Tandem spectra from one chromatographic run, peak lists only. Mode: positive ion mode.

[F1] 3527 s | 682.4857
354.291: 12%
426.477: 10%
536.482: 12%
537.691: 32%
559.706: 22%
596.540: 11%
630.092: 20%
653.116: 11%
664.719: 60%
665.590: 100%

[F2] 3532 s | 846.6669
183.972: 7%
660.795: 3%
661.683: 27%
705.671: 100%
786.766: 3%
787.657: 19%
788.767: 45%

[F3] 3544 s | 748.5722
183.994: 15%
184.979: 3%
605.699: 9%
606.675: 14%
607.635: 100%

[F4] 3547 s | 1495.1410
606.747: 14%
707.821: 10%
746.765: 8%
747.796: 21%
748.852: 17%
749.751: 10%
760.853: 10%
761.790: 9%
788.748: 24%
1495.140: 100%

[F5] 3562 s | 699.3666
294.292: 3%
305.294: 18%
323.282: 97%
325.345: 45%
339.946: 16%
341.021: 7%
342.017: 21%
680.063: 7%
681.642: 46%
682.380: 100%

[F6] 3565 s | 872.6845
184.103: 15%
309.250: 45%
588.399: 11%
687.721: 100%
731.664: 84%
790.699: 21%
812.785: 14%
813.696: 68%
814.740: 64%
855.605: 11%

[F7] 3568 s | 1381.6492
626.567: 19%
751.735: 25%
810.794: 34%
814.809: 96%
815.795: 100%
1016.117: 25%
1177.995: 26%
1321.810: 22%
1337.401: 21%
1363.882: 29%

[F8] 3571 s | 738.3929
163.924: 3%
294.325: 5%
295.312: 6%
378.313: 7%
400.342: 6%
414.348: 3%
575.618: 3%
597.649: 5%
615.677: 4%
695.598: 100%

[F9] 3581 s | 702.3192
339.304: 25%
364.257: 100%
390.367: 5%
392.306: 4%
684.630: 15%

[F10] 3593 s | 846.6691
120.966: 3%
125.000: 2%
146.982: 4%
164.008: 5%
184.073: 100%
661.612: 19%
663.561: 3%
670.455: 2%
705.569: 11%
787.550: 5%

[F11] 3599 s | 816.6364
184.007: 100%
185.000: 27%
186.002: 10%
631.647: 13%
675.641: 2%
693.575: 3%
718.565: 2%
757.710: 12%
773.650: 4%
798.730: 2%

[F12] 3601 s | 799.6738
184.049: 100%
185.019: 12%
657.748: 4%
658.836: 6%
659.714: 39%
740.701: 5%
741.669: 5%
757.630: 30%
781.826: 4%
782.802: 12%

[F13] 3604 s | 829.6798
183.970: 100%
309.295: 3%
629.768: 2%
630.758: 8%
644.743: 5%
667.723: 13%
769.808: 3%
770.646: 4%
786.661: 10%
811.801: 33%

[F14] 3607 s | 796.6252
183.985: 66%
528.422: 4%
654.831: 6%
655.656: 100%
735.668: 2%
736.656: 31%
737.625: 21%
752.642: 4%
753.608: 3%
796.634: 4%

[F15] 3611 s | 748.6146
184.015: 100%
185.008: 22%
186.033: 7%
364.293: 14%
385.344: 7%
563.705: 3%
605.698: 8%
606.696: 10%
607.678: 75%
730.728: 3%

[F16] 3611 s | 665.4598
552.331: 13%
553.335: 26%
608.394: 25%
609.397: 100%

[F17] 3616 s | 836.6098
95.085: 4%
109.101: 3%
125.000: 4%
146.982: 100%
184.073: 89%
207.998: 3%
467.253: 4%
631.565: 44%
653.545: 60%
777.533: 8%

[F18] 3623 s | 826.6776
184.073: 100%
185.077: 8%
186.078: 3%
222.014: 11%
605.549: 4%
627.533: 4%
643.583: 5%
685.553: 5%
767.578: 4%
783.527: 5%

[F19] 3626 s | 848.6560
125.000: 1%
184.073: 18%
848.659: 100%

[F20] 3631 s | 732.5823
184.073: 100%
339.289: 13%
340.293: 20%
341.296: 11%
364.261: 8%
365.265: 9%
366.267: 5%
367.321: 33%
368.324: 61%
369.327: 43%

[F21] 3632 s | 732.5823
183.995: 20%
364.300: 75%
365.266: 100%
366.269: 53%
368.332: 30%
369.342: 18%
392.330: 26%
393.310: 39%
394.293: 24%
714.649: 42%

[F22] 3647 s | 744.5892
184.025: 100%
184.857: 2%
406.370: 10%
480.431: 2%
504.440: 8%
603.664: 44%
726.870: 3%

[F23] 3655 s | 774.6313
184.073: 100%
185.077: 16%
186.078: 6%

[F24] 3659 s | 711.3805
319.350: 26%
337.346: 100%
340.043: 30%
442.346: 11%
590.694: 32%
591.654: 25%
612.638: 38%
613.773: 14%
693.804: 22%
694.469: 59%

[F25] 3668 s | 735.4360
95.085: 5%
97.101: 3%
109.101: 3%
125.000: 2%
146.982: 18%
184.073: 100%
185.077: 11%
307.300: 5%
322.014: 6%

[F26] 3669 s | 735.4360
184.011: 92%
322.000: 25%
361.383: 32%
379.407: 100%
589.607: 30%
592.649: 12%
593.659: 39%
594.648: 29%
611.622: 53%
718.266: 42%

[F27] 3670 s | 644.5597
301.262: 4%
459.121: 10%
530.685: 4%
550.729: 4%
584.514: 7%
598.646: 4%
614.710: 11%
616.770: 5%
626.663: 100%
627.576: 31%

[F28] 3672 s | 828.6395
183.980: 61%
468.362: 7%
629.632: 8%
666.706: 14%
687.653: 21%
705.653: 9%
768.737: 3%
769.697: 7%
785.618: 100%
810.734: 3%

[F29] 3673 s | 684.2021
149.045: 29%
221.084: 47%
225.043: 27%
281.051: 19%
285.010: 18%
341.018: 100%
355.070: 69%
359.029: 73%
400.985: 17%
429.089: 42%

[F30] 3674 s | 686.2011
221.084: 62%
341.018: 84%
342.018: 50%
343.016: 97%
355.070: 73%
357.067: 82%
359.029: 62%
361.026: 65%
429.088: 48%
431.087: 100%

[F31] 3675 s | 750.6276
183.979: 100%
184.978: 24%
185.957: 8%
364.294: 2%
626.638: 14%
750.619: 4%

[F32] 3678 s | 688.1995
149.045: 34%
221.084: 37%
223.081: 35%
342.018: 34%
343.016: 100%
344.016: 36%
345.014: 39%
357.068: 63%
361.026: 78%
431.086: 34%

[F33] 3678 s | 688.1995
343.028: 11%
356.077: 8%
357.045: 21%
358.076: 10%
359.076: 8%
429.111: 15%
430.155: 24%
431.088: 100%
432.094: 52%
433.095: 83%

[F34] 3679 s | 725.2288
361.325: 16%
364.223: 100%
365.324: 29%
600.644: 15%
601.657: 14%
666.638: 24%
681.550: 21%
682.474: 14%
706.626: 20%
707.735: 22%

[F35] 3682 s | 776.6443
184.022: 100%
185.000: 23%
186.027: 6%
652.698: 63%

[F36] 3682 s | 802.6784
183.988: 21%
442.358: 3%
640.678: 100%
641.282: 4%
661.637: 5%
679.656: 2%
759.586: 29%

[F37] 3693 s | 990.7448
310.294: 9%
425.969: 14%
648.717: 34%
774.720: 12%
810.888: 15%
828.740: 12%
912.828: 10%
930.758: 13%
938.048: 10%
972.770: 100%

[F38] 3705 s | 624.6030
147.066: 9%
149.044: 30%
207.031: 12%
221.084: 100%
225.043: 34%
239.095: 22%
281.051: 24%
295.103: 24%
299.059: 13%
485.026: 7%

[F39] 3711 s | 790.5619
184.033: 67%
184.999: 12%
186.040: 3%
605.663: 100%
606.367: 3%
772.797: 2%

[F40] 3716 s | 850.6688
183.995: 100%
564.498: 3%
651.667: 7%
665.459: 2%
667.713: 4%
708.761: 4%
709.669: 74%
710.300: 3%
790.629: 4%
791.617: 18%

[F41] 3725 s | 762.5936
183.978: 100%
184.975: 11%
185.989: 4%
577.552: 12%
621.606: 2%
638.661: 2%
663.562: 2%

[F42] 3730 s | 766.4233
120.966: 23%
146.982: 15%
164.008: 27%
184.073: 100%
185.077: 6%
279.268: 7%
603.576: 6%
668.477: 13%
707.498: 8%
723.530: 22%

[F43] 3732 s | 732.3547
104.025: 2%
144.846: 1%
184.073: 40%
201.199: 2%
208.928: 2%
438.081: 2%
464.087: 1%
495.810: 2%
504.058: 2%
732.355: 100%

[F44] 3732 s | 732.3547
183.963: 100%
392.346: 4%
393.360: 3%
591.690: 6%
713.699: 5%
714.695: 5%

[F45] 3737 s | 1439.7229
704.440: 22%
796.900: 24%
843.894: 34%
848.685: 27%
853.609: 22%
1107.591: 24%
1382.029: 100%
1396.301: 23%
1403.917: 23%
1421.288: 31%

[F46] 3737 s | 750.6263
125.000: 4%
184.073: 100%
185.077: 27%
186.077: 10%
371.047: 7%
372.050: 2%
626.584: 7%

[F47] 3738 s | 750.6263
183.983: 100%
184.996: 26%
186.000: 11%
364.289: 12%
371.058: 17%
372.079: 6%
387.415: 6%
390.260: 8%
626.655: 16%
732.658: 5%

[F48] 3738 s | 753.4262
120.966: 38%
146.982: 96%
164.008: 44%
184.073: 26%
307.299: 15%
606.619: 16%
628.599: 100%
629.604: 66%
709.517: 14%
710.516: 25%

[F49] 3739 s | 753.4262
361.235: 16%
362.311: 22%
392.299: 78%
393.298: 68%
612.626: 28%
628.629: 100%
629.629: 84%
709.572: 50%
710.590: 56%
735.689: 25%

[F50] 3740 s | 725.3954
333.407: 25%
340.067: 25%
351.417: 100%
364.373: 2%
707.269: 11%
708.422: 49%

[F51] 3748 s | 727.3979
340.141: 25%
351.380: 100%
352.433: 50%
353.422: 77%
364.401: 21%
668.669: 40%
684.687: 22%
709.079: 39%
709.944: 52%
710.564: 80%

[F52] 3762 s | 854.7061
120.966: 5%
125.000: 6%
146.982: 4%
184.073: 100%
185.077: 7%
186.078: 6%
671.613: 13%
691.627: 3%

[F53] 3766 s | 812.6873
630.778: 21%
631.724: 100%
632.670: 64%
633.692: 11%
634.692: 6%
648.773: 10%
649.723: 47%
650.682: 29%
752.610: 6%
753.627: 7%

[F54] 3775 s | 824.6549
183.994: 63%
641.743: 2%
683.629: 100%
764.706: 10%
765.647: 39%

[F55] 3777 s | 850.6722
125.000: 1%
184.074: 18%
850.674: 100%

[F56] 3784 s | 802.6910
125.000: 3%
184.073: 100%
185.077: 12%
186.077: 3%

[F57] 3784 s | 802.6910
184.035: 100%
184.978: 13%
661.713: 6%
759.675: 4%
783.812: 4%
784.817: 11%

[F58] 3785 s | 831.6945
183.958: 24%
184.971: 4%
385.259: 24%
448.348: 100%
448.973: 3%
633.694: 2%
647.726: 2%
691.713: 3%
789.667: 6%
814.664: 23%

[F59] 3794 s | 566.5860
239.207: 3%
267.251: 100%
268.150: 4%
295.297: 4%
300.327: 16%
548.624: 5%
549.574: 3%

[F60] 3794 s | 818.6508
184.040: 100%
185.058: 24%
186.029: 13%
619.845: 3%
633.718: 98%
677.793: 5%
759.679: 18%
760.793: 7%
775.832: 9%
800.932: 8%

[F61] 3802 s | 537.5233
99.078: 11%
127.075: 15%
141.034: 24%
155.068: 24%
169.103: 17%
225.222: 44%
239.205: 20%
263.270: 30%
281.237: 100%
297.297: 41%

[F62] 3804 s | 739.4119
339.971: 23%
347.304: 24%
365.349: 100%
592.618: 13%
614.741: 18%
618.667: 19%
619.696: 16%
640.676: 16%
641.668: 14%
722.448: 34%

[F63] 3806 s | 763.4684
184.017: 58%
185.006: 8%
322.059: 21%
389.446: 43%
407.437: 100%
506.214: 9%
508.167: 7%
621.737: 18%
622.728: 12%
746.330: 33%

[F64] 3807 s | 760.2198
149.045: 14%
184.073: 100%
221.084: 9%
281.051: 16%
283.048: 8%
299.062: 11%
339.289: 9%
340.293: 9%
341.017: 9%
396.355: 8%

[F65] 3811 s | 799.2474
184.018: 100%
185.074: 5%
657.811: 19%
658.816: 11%
738.614: 17%
739.680: 97%
740.744: 23%
755.593: 6%
780.778: 9%
781.838: 11%

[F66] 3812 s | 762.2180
184.018: 67%
281.072: 20%
282.073: 14%
283.049: 28%
431.214: 20%
505.188: 39%
506.180: 23%
507.166: 28%
620.717: 100%
621.751: 20%

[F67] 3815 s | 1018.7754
428.309: 18%
627.648: 22%
856.714: 100%
878.795: 17%
958.839: 21%
960.720: 22%
970.103: 26%
991.046: 23%
1001.110: 77%
1002.210: 17%

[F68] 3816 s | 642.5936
339.354: 14%
340.330: 29%
341.348: 37%
342.356: 34%
343.335: 22%
369.331: 7%
606.918: 8%
607.689: 82%
624.778: 100%
625.678: 97%

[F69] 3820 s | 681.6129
311.199: 12%
341.333: 29%
607.674: 10%
622.694: 12%
623.610: 10%
625.593: 24%
645.331: 10%
663.692: 100%
664.662: 55%
665.514: 10%

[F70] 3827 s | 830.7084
183.987: 33%
463.373: 4%
470.349: 7%
631.667: 4%
668.700: 100%
689.670: 31%
707.645: 9%
787.613: 99%
812.753: 8%
830.697: 19%

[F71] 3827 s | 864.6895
125.000: 1%
146.982: 3%
184.073: 21%
659.596: 1%
680.633: 1%
681.558: 2%
681.650: 3%
805.646: 1%
864.690: 100%

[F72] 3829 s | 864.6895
183.953: 9%
681.684: 10%
723.687: 7%
782.716: 3%
804.704: 21%
805.676: 100%

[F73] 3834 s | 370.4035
282.339: 100%
283.292: 90%
284.317: 5%
300.331: 63%
326.394: 4%
352.408: 10%

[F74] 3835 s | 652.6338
266.286: 8%
267.288: 5%
284.295: 22%
294.315: 11%
312.327: 17%
340.357: 8%
368.390: 10%
398.994: 5%
450.151: 5%
634.649: 100%

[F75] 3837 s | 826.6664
183.976: 100%
627.567: 19%
645.703: 9%
646.689: 23%
663.738: 6%
664.718: 10%
685.767: 32%
766.679: 28%
767.675: 94%
783.627: 12%

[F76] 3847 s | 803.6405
184.004: 20%
661.747: 19%
662.692: 100%

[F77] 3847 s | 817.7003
183.979: 100%
184.954: 23%
185.933: 7%
799.038: 2%
799.780: 18%
817.696: 5%

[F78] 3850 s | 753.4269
339.998: 22%
361.388: 34%
379.380: 100%
736.305: 40%

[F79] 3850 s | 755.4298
340.055: 18%
342.068: 20%
362.413: 17%
379.363: 100%
380.417: 60%
381.399: 64%
695.701: 13%
736.497: 10%
737.849: 34%
738.549: 57%

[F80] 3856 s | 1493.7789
623.668: 100%
655.495: 35%
760.675: 88%
773.654: 41%
891.549: 92%
895.551: 40%
923.547: 46%
1307.288: 45%
1433.261: 44%
1434.149: 73%

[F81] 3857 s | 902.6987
183.970: 100%
592.547: 9%
717.745: 3%
719.756: 6%
761.712: 14%
841.803: 4%
842.711: 22%
843.696: 15%
883.982: 4%
884.788: 8%

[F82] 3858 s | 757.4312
342.096: 17%
363.220: 44%
364.324: 21%
365.435: 23%
390.449: 19%
697.665: 100%
698.601: 30%
713.675: 17%
739.801: 37%
740.589: 43%

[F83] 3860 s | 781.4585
639.651: 34%
640.678: 100%
656.691: 86%
657.789: 27%
683.694: 28%
721.557: 34%
722.557: 25%
737.581: 79%
738.617: 48%
763.713: 17%

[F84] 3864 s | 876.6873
183.982: 37%
691.755: 10%
734.887: 11%
735.701: 100%
816.729: 9%
817.669: 9%
832.728: 8%
833.671: 16%

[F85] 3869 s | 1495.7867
871.666: 32%
873.572: 65%
875.732: 36%
878.685: 37%
895.475: 100%
896.714: 28%
897.558: 67%
898.535: 33%
921.572: 42%
1435.558: 35%

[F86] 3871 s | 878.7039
184.074: 16%
185.077: 1%
878.706: 100%

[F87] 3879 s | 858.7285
183.963: 25%
474.357: 32%
659.758: 10%
673.686: 15%
717.676: 16%
799.606: 10%
815.609: 100%
816.691: 13%
840.774: 29%
858.741: 23%

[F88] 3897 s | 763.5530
183.988: 100%
184.964: 15%
186.010: 6%
389.396: 4%
407.458: 6%
578.576: 17%
617.676: 11%
639.620: 21%
745.805: 10%
746.669: 5%

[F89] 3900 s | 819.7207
184.023: 100%
184.998: 29%
185.995: 11%
634.740: 8%
759.734: 2%
760.769: 3%
801.774: 16%

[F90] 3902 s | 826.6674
183.986: 85%
504.404: 3%
627.551: 23%
643.462: 2%
685.662: 6%
725.487: 6%
766.632: 15%
767.639: 100%
783.547: 3%
808.834: 3%

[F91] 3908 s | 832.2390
149.045: 28%
184.073: 30%
221.084: 47%
281.051: 45%
285.010: 20%
299.062: 31%
341.018: 26%
355.070: 100%
359.029: 18%
415.037: 24%

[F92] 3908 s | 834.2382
149.045: 100%
184.073: 65%
221.084: 91%
225.043: 42%
281.051: 85%
285.009: 60%
299.062: 53%
355.070: 66%
356.071: 37%
357.067: 44%

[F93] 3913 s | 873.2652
183.944: 38%
599.579: 64%
687.714: 40%
688.719: 15%
812.859: 14%
813.654: 100%
814.645: 56%
829.571: 15%
854.894: 39%
855.869: 31%

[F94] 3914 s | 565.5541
141.048: 25%
155.055: 27%
169.069: 31%
183.112: 29%
197.139: 22%
239.158: 24%
253.205: 46%
291.281: 48%
297.268: 49%
309.278: 100%

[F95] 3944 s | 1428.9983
575.704: 36%
576.612: 86%
577.622: 32%
601.666: 27%
850.698: 50%
851.615: 76%
852.610: 100%
853.652: 54%
879.731: 30%
1411.376: 46%

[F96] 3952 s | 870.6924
183.970: 100%
606.502: 3%
685.695: 4%
810.792: 2%
811.703: 4%
812.758: 3%
851.849: 2%
852.971: 6%

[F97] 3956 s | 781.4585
340.060: 21%
390.449: 16%
407.469: 100%
408.400: 31%
409.420: 4%
723.603: 3%
763.801: 3%
764.529: 8%
765.499: 3%

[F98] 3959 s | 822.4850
183.950: 100%
681.718: 5%
698.760: 6%
724.632: 6%
763.593: 92%
779.737: 10%
787.664: 3%
803.848: 5%
804.652: 6%
805.798: 3%

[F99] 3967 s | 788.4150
183.997: 66%
392.300: 9%
393.327: 11%
396.393: 2%
448.487: 5%
449.406: 4%
603.651: 5%
647.674: 100%
769.736: 6%
770.686: 4%

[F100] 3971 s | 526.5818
507.824: 100%
508.849: 7%

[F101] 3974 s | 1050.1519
268.300: 2%
296.331: 2%
524.577: 48%
525.580: 100%
526.583: 53%
527.587: 3%

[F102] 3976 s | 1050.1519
524.686: 58%
525.604: 100%
526.554: 39%

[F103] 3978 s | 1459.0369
839.478: 35%
857.678: 100%
858.562: 59%
875.712: 78%
876.786: 46%
883.785: 41%
1347.553: 46%
1398.278: 39%
1440.339: 47%
1441.241: 59%

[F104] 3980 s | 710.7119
411.354: 32%
439.428: 18%
465.494: 21%
521.579: 18%
652.810: 16%
654.672: 63%
655.698: 20%
692.741: 22%
693.741: 31%
710.718: 100%

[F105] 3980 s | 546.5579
100.111: 1%
149.096: 2%
282.315: 2%
292.261: 2%
293.269: 40%
294.277: 4%
321.300: 37%
322.307: 3%
531.535: 5%
546.557: 100%

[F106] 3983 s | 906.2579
149.045: 36%
184.073: 100%
221.084: 59%
225.043: 29%
281.051: 42%
299.062: 25%
341.018: 66%
355.070: 86%
359.029: 49%
429.088: 27%

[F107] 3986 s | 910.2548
149.045: 100%
221.085: 93%
225.043: 52%
281.051: 55%
285.010: 41%
341.018: 44%
342.018: 47%
343.016: 62%
357.067: 45%
361.027: 50%

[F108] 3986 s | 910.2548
343.010: 20%
355.035: 32%
356.052: 28%
357.042: 47%
358.032: 19%
429.098: 40%
430.104: 48%
431.111: 100%
432.097: 38%
433.097: 37%

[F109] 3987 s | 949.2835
664.667: 13%
864.758: 29%
866.783: 26%
867.925: 31%
888.835: 38%
889.894: 19%
890.900: 14%
913.992: 17%
930.993: 70%
931.994: 100%

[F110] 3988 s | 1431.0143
577.048: 55%
604.772: 56%
850.767: 100%
851.736: 60%
853.712: 74%
855.802: 63%
906.836: 55%
1386.930: 62%
1414.128: 67%
1418.679: 45%

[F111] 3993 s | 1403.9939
825.576: 28%
827.607: 20%
853.602: 20%
855.764: 29%
878.823: 77%
879.820: 100%
880.858: 77%
1328.941: 22%
1360.310: 19%
1385.265: 48%

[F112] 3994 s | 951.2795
546.551: 31%
574.560: 21%
865.898: 29%
866.866: 68%
890.841: 41%
891.884: 37%
892.679: 42%
893.723: 26%
933.029: 100%
933.954: 66%

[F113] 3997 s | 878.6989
184.033: 100%
275.005: 3%
603.709: 5%
604.668: 31%
695.743: 3%
737.796: 5%
818.745: 21%
819.767: 19%
835.833: 5%
861.007: 6%

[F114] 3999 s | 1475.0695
853.572: 52%
854.673: 50%
871.556: 74%
872.539: 100%
873.657: 49%
874.715: 37%
881.577: 51%
882.653: 66%
899.590: 92%
900.575: 93%

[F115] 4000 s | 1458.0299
604.819: 36%
851.604: 37%
852.644: 47%
855.530: 61%
878.657: 44%
879.645: 88%
880.522: 100%
882.599: 44%
1010.970: 41%
1440.552: 41%

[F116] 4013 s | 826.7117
101.060: 3%
111.044: 6%
124.999: 2%
129.054: 5%
184.073: 100%
185.080: 3%
239.237: 3%
441.321: 5%
551.503: 29%
553.446: 11%

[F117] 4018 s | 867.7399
125.000: 3%
146.982: 11%
164.009: 2%
184.073: 100%
185.077: 11%
662.615: 4%
683.653: 7%
684.571: 4%
684.666: 9%
808.654: 3%

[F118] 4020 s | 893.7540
124.999: 4%
146.982: 13%
184.073: 100%
185.077: 7%
290.878: 3%
518.716: 3%
524.577: 24%
612.125: 3%
688.619: 3%
710.609: 5%

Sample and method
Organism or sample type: Homo sapiens
Acquired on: LTQ Orbitrap Velos
Study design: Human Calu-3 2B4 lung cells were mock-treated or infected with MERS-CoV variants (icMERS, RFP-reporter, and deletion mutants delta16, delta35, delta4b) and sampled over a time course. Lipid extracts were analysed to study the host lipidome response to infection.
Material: Calu-3 2B4 cells
Time: 0 hours
Method: lipidomics, positive mode
Treatment: MERS-CoV delta4b mutant infection
Data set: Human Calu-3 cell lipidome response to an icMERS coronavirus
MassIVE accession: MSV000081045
